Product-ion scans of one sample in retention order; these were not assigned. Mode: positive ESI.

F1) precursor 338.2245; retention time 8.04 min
	95.089 → 52
	96.912 → 5
	111.090 → 51
	114.095 → 29
	121.106 → 58
	149.134 → 36
	175.045 → 12
	181.162 → 43
	184.883 → 45
	191.187 → 31
	223.130 → 45
	248.798 → 34
	254.199 → 42
	254.268 → 16
	256.263 → 100
	257.271 → 49
	297.302 → 48
	323.139 → 36

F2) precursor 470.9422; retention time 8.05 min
	110.937 → 9
	116.025 → 8
	116.052 → 61
	117.056 → 12
	119.104 → 10
	126.123 → 9
	129.151 → 9
	135.039 → 9
	136.830 → 10
	153.053 → 10
	168.873 → 8
	170.104 → 9
	172.114 → 100
	173.117 → 27
	174.110 → 10
	184.886 → 8
	205.089 → 12
	305.109 → 8
	362.221 → 10
	431.349 → 9
	469.288 → 9
	469.396 → 9

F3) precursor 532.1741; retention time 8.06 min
	168.987 → 49
	222.147 → 60
	226.951 → 53
	273.137 → 44
	300.230 → 57
	313.136 → 59
	340.372 → 49
	341.301 → 57
	343.135 → 59
	349.974 → 56
	396.199 → 64
	401.290 → 44
	443.314 → 56
	460.419 → 51
	464.725 → 47
	482.361 → 59
	483.182 → 56
	487.325 → 56
	519.409 → 46
	526.870 → 49
	528.846 → 51
	529.396 → 100

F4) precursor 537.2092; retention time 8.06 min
	96.056 → 48
	128.045 → 67
	156.139 → 47
	158.967 → 42
	162.104 → 53
	173.078 → 42
	183.080 → 43
	192.077 → 39
	220.846 → 47
	227.951 → 38
	250.040 → 39
	282.278 → 42
	286.315 → 44
	298.866 → 37
	457.362 → 43
	489.168 → 44
	495.286 → 37
	523.049 → 53
	533.387 → 53
	534.357 → 100
	534.394 → 37
	535.381 → 51

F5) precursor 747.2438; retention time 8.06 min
	205.084 → 3
	251.089 → 5
	252.100 → 3
	269.098 → 2
	317.175 → 3
	331.145 → 2
	333.065 → 3
	463.231 → 2
	521.223 → 3
	523.246 → 2
	575.356 → 3
	637.291 → 3
	653.315 → 4
	654.313 → 2
	655.315 → 2
	687.489 → 4
	693.352 → 23
	694.356 → 6
	695.341 → 3
	709.379 → 100
	710.381 → 34
	711.379 → 12

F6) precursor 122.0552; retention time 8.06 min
	106.067 → 62
	107.073 → 100
	108.083 → 19
	108.098 → 10

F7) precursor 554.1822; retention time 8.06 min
	107.972 → 40
	152.092 → 55
	226.948 → 68
	227.873 → 41
	255.139 → 39
	284.267 → 48
	300.354 → 56
	306.961 → 46
	329.189 → 40
	331.178 → 41
	391.285 → 40
	413.267 → 41
	416.287 → 44
	437.205 → 54
	446.265 → 40
	551.346 → 43
	551.469 → 56
	551.634 → 88
	552.259 → 56
	552.361 → 59
	552.375 → 100
	552.665 → 55

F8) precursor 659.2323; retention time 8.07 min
	169.103 → 53
	180.041 → 56
	204.087 → 51
	216.922 → 54
	223.151 → 55
	244.018 → 53
	269.155 → 57
	302.140 → 56
	334.141 → 56
	338.941 → 58
	353.203 → 52
	375.250 → 52
	410.786 → 53
	417.273 → 80
	514.378 → 52
	547.336 → 52
	577.466 → 56
	597.440 → 53
	599.438 → 100
	601.439 → 64
	626.342 → 62
	628.945 → 55

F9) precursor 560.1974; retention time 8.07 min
	107.978 → 76
	173.080 → 76
	180.079 → 73
	213.002 → 95
	234.119 → 83
	236.127 → 66
	276.122 → 70
	282.923 → 78
	291.881 → 85
	303.276 → 88
	320.141 → 71
	348.130 → 71
	359.865 → 86
	388.253 → 73
	448.258 → 76
	449.293 → 100
	475.279 → 63
	512.871 → 97
	527.318 → 95
	527.359 → 83
	531.361 → 70
	558.398 → 92

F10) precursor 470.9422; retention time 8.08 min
	116.054 → 61
	116.104 → 11
	128.138 → 14
	129.992 → 14
	162.063 → 13
	172.115 → 100
	173.118 → 12
	175.114 → 14
	178.036 → 15
	200.859 → 13
	245.195 → 13
	249.067 → 13
	262.862 → 14
	265.952 → 13
	286.028 → 15
	305.134 → 13
	316.218 → 20
	339.176 → 12
	360.205 → 11
	362.230 → 21
	395.328 → 12
	468.797 → 20

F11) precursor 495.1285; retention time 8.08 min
	95.128 → 41
	107.967 → 49
	158.962 → 38
	184.883 → 42
	190.876 → 60
	226.957 → 100
	228.188 → 48
	232.080 → 65
	251.070 → 48
	284.147 → 45
	357.145 → 57
	362.185 → 44
	371.159 → 49
	381.335 → 50
	414.276 → 40
	415.212 → 52
	432.776 → 46
	434.102 → 51
	437.242 → 53
	460.376 → 72
	480.448 → 46
	493.317 → 44

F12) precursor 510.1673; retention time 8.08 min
	122.094 → 65
	123.092 → 90
	129.990 → 53
	144.073 → 100
	145.067 → 85
	184.889 → 80
	186.087 → 67
	236.877 → 65
	259.096 → 62
	284.805 → 68
	291.786 → 68
	317.809 → 57
	371.166 → 60
	403.790 → 53
	424.326 → 77
	427.357 → 75
	448.218 → 57
	484.487 → 90
	492.232 → 78
	495.301 → 55
	508.351 → 88
	508.570 → 73

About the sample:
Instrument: maXis
Preparation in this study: Compounds diluted from 10 mM DMSO stock into methanol to 10 µM; Kinetex C18 column, 7 min water-acetonitrile gradient with 0.1% formic acid, Bruker maXis qTOF, positive ESI, data-dependent MS/MS.
Study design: A library of natural product phytochemical standards was analysed by LC-MS/MS to build spectral library entries. Each well holds a pooled mixture of compounds from one library plate row, with no biological comparison.
Sample: run type: standard; material: HETISINE; extract: methanol; method: Bruker maXis qTOF, C18, positive ESI, data-dependent MS/MS
Title: Pretwick Phytochemical Library (NIH)
Repository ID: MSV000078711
